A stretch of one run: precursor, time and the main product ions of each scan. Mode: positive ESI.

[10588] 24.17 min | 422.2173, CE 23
[94.9850, 90]|[108.9080, 88]|[137.0926, 89]|[183.0332, 79]|[271.9358, 100]|[394.3572, 82]|[414.9246, 99]

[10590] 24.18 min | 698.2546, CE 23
[77.7525, 90]|[80.3952, 79]|[84.2123, 75]|[100.7509, 72]|[138.2391, 83]|[151.2761, 72]|[157.5490, 77]|[160.7419, 71]|[161.4179, 98]|[203.5949, 76]|[222.4840, 86]|[228.9619, 100]|[643.8268, 90]

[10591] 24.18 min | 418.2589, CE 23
[59.9898, 29]|[202.0657, 68]|[228.9623, 100]|[255.8041, 27]|[416.4346, 28]

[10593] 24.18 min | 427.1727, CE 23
[68.9502, 18]|[77.0206, 19]|[138.9781, 18]|[201.1885, 17]|[225.8306, 18]|[228.9709, 27]|[370.9815, 20]|[427.1733, 100]

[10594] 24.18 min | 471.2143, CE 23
[65.9089, 17]|[96.3065, 16]|[97.5814, 18]|[108.5527, 19]|[160.3704, 17]|[471.2137, 100]

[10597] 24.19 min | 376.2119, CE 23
[88.9784, 40]|[135.9513, 34]|[194.1784, 28]|[202.0658, 46]|[202.0890, 46]|[228.9681, 100]|[318.8532, 33]

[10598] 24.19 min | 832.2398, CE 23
[92.1285, 9]|[121.9189, 9]|[125.0691, 10]|[221.0851, 15]|[228.9658, 76]|[239.9932, 10]|[281.0510, 15]|[299.0620, 36]|[355.0696, 100]|[415.0382, 9]|[429.0882, 20]

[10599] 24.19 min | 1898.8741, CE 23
[152.7795, 15]|[196.0322, 15]|[228.9610, 100]|[230.0365, 16]|[307.8333, 16]|[424.2809, 15]|[450.4380, 15]|[774.3453, 18]|[1666.2345, 18]

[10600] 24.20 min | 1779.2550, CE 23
[201.7573, 52]|[202.0889, 100]|[280.2309, 56]|[353.5393, 52]|[370.5677, 66]|[395.2711, 47]|[601.5461, 54]|[1006.1224, 50]|[1450.9973, 58]|[1681.9360, 56]

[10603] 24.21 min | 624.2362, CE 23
[80.0857, 72]|[87.0885, 79]|[172.0655, 84]|[228.9651, 100]|[423.8357, 86]|[536.6461, 74]|[552.6274, 89]|[591.4174, 90]

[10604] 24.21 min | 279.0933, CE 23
[62.9315, 5]|[87.0975, 5]|[97.1288, 5]|[103.0599, 4]|[138.0107, 5]|[228.9660, 12]|[232.2004, 5]|[279.0931, 100]

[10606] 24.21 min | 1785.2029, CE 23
[164.0667, 70]|[289.7483, 100]|[479.4123, 77]|[521.0198, 79]|[635.4484, 79]|[1189.2227, 79]

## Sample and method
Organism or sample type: Homo sapiens
MS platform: Thermo Orbitrap Exploris 240
Material: cultured fibroblast cells
Treatment: HCMV infection (TB40/E-GFP)
Strain: HFF-hTERT fibroblasts
Time: 24 hours post infection
Run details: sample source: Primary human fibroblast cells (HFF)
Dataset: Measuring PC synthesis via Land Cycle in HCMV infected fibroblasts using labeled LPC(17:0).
